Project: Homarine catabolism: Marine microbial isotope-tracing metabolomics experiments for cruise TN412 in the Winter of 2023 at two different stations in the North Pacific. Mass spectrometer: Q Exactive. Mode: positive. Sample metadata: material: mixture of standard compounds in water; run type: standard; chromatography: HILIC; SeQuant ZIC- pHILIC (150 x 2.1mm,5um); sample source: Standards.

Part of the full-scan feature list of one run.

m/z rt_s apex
496.917 864 2.3e4
236.953 864 2.1e4
132.102 864 2.0e4
238.988 865 6.4e4
370.991 865 2.8e4
195.974 865 2.4e4
456.958 865 2.2e4
97.076 865 2.1e4
134.999 866 3.5e4
272.099 866 3.1e4
199.992 866 2.1e4
354.978 866 2.0e4
544.939 867 2.1e4
94.546 868 9.8e4
83.536 869 4.9e4
327.001 869 2.3e4
142.123 869 2.1e4
498.950 870 4.4e4
111.039 870 3.8e4
647.884 870 3.4e4
398.968 870 2.6e4
626.909 870 2.4e4
77.039 871 4.3e4
95.019 871 3.4e4
101.028 871 2.8e4
178.123 871 2.3e4
156.983 872 2.8e4
112.087 872 3.3e4
280.002 872 2.1e4
427.061 873 7.1e4
102.128 873 3.7e4
233.980 873 2.6e4
290.269 873 2.6e4
99.056 874 7.9e4
152.057 874 7.1e4
193.134 874 2.2e4
96.056 874 2.2e4
603.894 875 2.8e4
232.984 875 2.6e4
153.091 875 2.1e4
131.118 876 2.3e4
143.107 877 2.4e4
144.052 877 2.1e4
201.039 878 8.0e4
470.003 878 4.3e4
60.058 878 4.1e4
138.027 878 3.9e4
87.092 878 3.6e4
264.012 878 2.6e4
325.035 878 2.2e4
140.011 878 2.2e4
69.045 878 2.1e4
139.988 878 2.1e4
81.045 879 6.3e4
437.997 879 5.1e4
543.941 879 2.5e4
355.934 879 2.1e4
156.991 879 2.1e4
278.063 880 9.7e4
261.037 880 8.2e4
207.005 880 4.8e4
766.051 880 3.3e4
283.019 880 2.5e4
182.077 880 2.4e4
126.035 880 2.2e4
127.039 881 9.7e4
225.015 881 8.0e4
745.086 881 7.9e4
324.033 881 7.4e4
243.027 881 5.3e4
383.530 881 4.9e4
608.891 881 2.5e4
151.112 881 2.4e4
572.001 881 2.3e4
379.953 881 2.1e4
332.964 883 1.0e5
508.003 883 4.0e4
97.065 883 2.5e4
415.027 883 2.2e4
339.264 883 2.2e4
226.180 883 2.2e4
529.973 884 1.1e5
376.954 884 9.8e4
570.999 884 8.3e4
377.955 884 4.4e4
417.909 884 3.6e4
331.930 884 3.6e4
336.326 884 3.1e4
99.045 884 3.1e4
348.942 884 2.3e4
101.028 884 2.2e4
271.965 884 4.1e4
333.927 884 3.0e4
245.115 884 2.6e4
132.966 884 2.2e4
251.958 885 7.5e4
257.267 885 2.5e4
127.112 885 2.5e4
87.056 885 2.2e4
378.951 886 7.1e4
115.123 886 5.1e4
296.978 886 2.6e4
126.091 886 2.1e4
269.968 887 8.0e4
143.030 887 7.7e4
334.961 887 5.8e4
77.039 887 5.5e4
415.912 887 3.6e4
84.056 887 2.6e4
606.893 887 2.2e4
120.033 887 2.2e4
253.955 888 3.0e4
151.097 888 2.1e4
229.013 889 3.0e4
101.028 889 2.6e4
196.961 889 2.2e4
127.075 889 2.1e4
156.033 890 3.0e4
207.073 890 2.5e4
130.086 891 2.8e4
150.077 891 2.1e4
340.081 892 5.1e4
144.052 892 2.2e4
439.995 893 2.3e4
94.546 894 1.1e5
396.037 894 2.2e4
239.985 895 6.8e4
81.045 895 5.7e4
280.002 895 2.7e4
232.984 895 2.6e4
156.983 895 2.1e4
168.044 896 7.2e4
180.044 896 5.5e4
73.532 896 5.1e4
96.045 896 4.0e4
64.016 896 3.0e4
259.008 896 2.7e4
183.033 896 2.3e4
199.006 896 2.3e4
438.998 896 2.1e4
603.894 896 2.1e4
221.023 897 4.1e4
60.058 897 4.0e4
156.991 897 2.6e4
231.983 897 8.3e4
200.042 897 5.7e4
307.956 897 2.5e4
236.953 897 2.4e4
454.961 897 2.2e4
224.037 898 3.9e4
648.886 898 2.7e4
243.016 898 2.6e4
500.949 899 2.7e4
240.986 899 2.3e4
184.029 900 4.7e4
233.980 900 2.8e4
542.940 900 2.6e4
96.081 901 4.9e4
124.051 901 2.5e4
120.972 901 2.5e4
544.939 901 2.2e4
116.989 902 4.5e4
83.018 902 3.8e4
499.951 902 2.5e4
217.006 902 2.1e4
77.039 903 5.0e4
329.553 903 2.7e4
647.883 903 2.5e4
267.977 903 2.2e4
127.112 903 2.1e4
100.112 904 8.5e4
649.883 904 3.1e4
214.971 904 2.8e4
397.971 904 2.2e4
318.068 905 3.6e4
125.020 906 5.9e4
101.028 906 2.6e4
523.896 906 2.1e4
114.956 907 3.8e4
103.087 907 2.7e4
536.165 907 2.2e4
258.027 907 2.1e4
90.526 907 2.0e4
635.128 908 5.7e4
329.053 908 5.2e4
111.081 908 2.4e4
297.057 909 8.5e4
226.180 909 2.5e4
94.546 909 1.1e5
346.055 909 6.1e4
274.041 909 5.7e4
187.000 909 3.1e4
772.108 909 2.1e4
98.995 910 2.4e4
101.985 910 2.1e4
143.030 911 8.4e4
122.072 911 2.3e4
320.109 911 2.2e4
112.421 912 2.0e4
124.051 913 3.3e4
